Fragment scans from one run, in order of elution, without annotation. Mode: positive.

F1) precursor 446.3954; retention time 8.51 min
tall [> 50 %]: m/z 121.0661 167.0546 191.1416 225.0430 256.2642 359.0247
medium [10–50 %]: m/z 122.0694 135.0806 149.0972 192.1477 208.1671 342.9960 360.0265
short [≤ 10 %]: m/z 149.0439 149.0639 168.0562 169.0549 209.1723 223.0656 226.0400 299.0612 343.9961 358.9395 359.9888 361.0064 361.0381 414.3290 426.4043

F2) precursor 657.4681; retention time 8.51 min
tall [> 50 %]: m/z 657.4702
medium [10–50 %]: m/z 209.1149 359.2262 365.2333 655.4561
short [≤ 10 %]: m/z 156.0652 173.1272 249.1552 261.1540 273.1931 287.2135 288.2169 322.2321 333.2261 345.2065 347.2223 349.2139 349.2354 350.2218 351.2268 360.2346 361.2382 363.1948 366.2225 367.2093 374.2602 654.4417 654.4791

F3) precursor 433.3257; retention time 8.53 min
tall [> 50 %]: m/z 317.2431
medium [10–50 %]: m/z 318.2468 433.3287
short [≤ 10 %]: m/z 95.0912 109.1025 161.1368 175.1515 245.2260 317.1743 400.3207 401.3355

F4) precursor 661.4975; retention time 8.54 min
tall [> 50 %]: m/z 659.4810 661.4967
medium [10–50 %]: m/z 209.1156 365.2276 658.4756
short [≤ 10 %]: m/z 249.1465 301.2251 333.2401 351.2451 363.2138 367.2076

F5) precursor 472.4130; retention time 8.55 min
tall [> 50 %]: m/z 121.0648 191.1417
medium [10–50 %]: m/z 122.0694 135.0823 149.0974 192.1485 208.1690 472.4117
short [≤ 10 %]: m/z 136.0861

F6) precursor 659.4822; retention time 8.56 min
tall [> 50 %]: m/z 657.4688 659.4834
medium [10–50 %]: m/z 209.1138
short [≤ 10 %]: m/z 249.1459 315.2416 333.2374 347.2114 349.2312 363.2142 365.2010 365.2319 367.2080 373.2691 459.3102 559.3979 656.4484

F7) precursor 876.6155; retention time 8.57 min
tall [> 50 %]: m/z 266.1355
medium [10–50 %]: m/z 265.1269 267.1376
short [≤ 10 %]: m/z 378.2204 408.2359 464.2578 494.2677 564.3486 566.3623

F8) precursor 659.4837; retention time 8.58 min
tall [> 50 %]: m/z 657.4676 659.4808
medium [10–50 %]: m/z 209.1138 249.1455
short [≤ 10 %]: m/z 210.1158 261.1436 331.2226 333.2380 347.2169 349.2313 363.2102 365.2314 367.2090 417.2581 459.3125 473.3587 559.3933 656.4547

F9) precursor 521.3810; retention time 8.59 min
tall [> 50 %]: m/z 225.1093
medium [10–50 %]: m/z 148.0038 209.1134 226.1142 486.2693 502.4330 521.3804
short [≤ 10 %]: m/z 238.1281 255.1244 264.2650 503.4426 519.3651

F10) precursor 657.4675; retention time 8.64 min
tall [> 50 %]: m/z 657.4673
medium [10–50 %]: m/z 209.1148 347.2189 371.2544 417.2585 655.4633
short [≤ 10 %]: m/z 210.1167 225.0419 235.1299 249.1476 261.1428 277.1046 331.2217 332.2324 333.2323 348.2195 349.2322 363.2125 364.2189 372.2562 373.2626 418.2580 457.2941 458.2924 459.3092 471.3488 559.3959 654.4671

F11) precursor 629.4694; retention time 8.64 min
tall [> 50 %]: m/z 336.2147 349.2319 629.4781
medium [10–50 %]: m/z 209.1155 249.1468 317.2061 318.2079 331.2138 335.1820 337.2012 350.2398 626.4517 627.4564
short [≤ 10 %]: m/z 125.0962 225.1134 293.2008 304.1817 305.1933 307.2226 319.2097 321.2332 322.2510 332.2240 333.2122 333.2393 334.2408 335.2126 347.2149

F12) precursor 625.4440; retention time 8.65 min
tall [> 50 %]: m/z 622.0265
medium [10–50 %]: m/z 317.2062 319.2246 331.2252 336.2146 349.2346 540.0017 623.0323 625.4429
short [≤ 10 %]: m/z 209.1128 307.2255 318.2054 329.2043 331.1911 393.9704 475.9937 477.9846 558.0007 621.8884

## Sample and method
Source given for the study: animalia
MS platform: maXis
Preparation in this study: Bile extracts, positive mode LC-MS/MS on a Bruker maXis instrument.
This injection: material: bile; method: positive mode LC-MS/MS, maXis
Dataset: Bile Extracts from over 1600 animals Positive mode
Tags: Bile Acids, Animals, Bile Salts
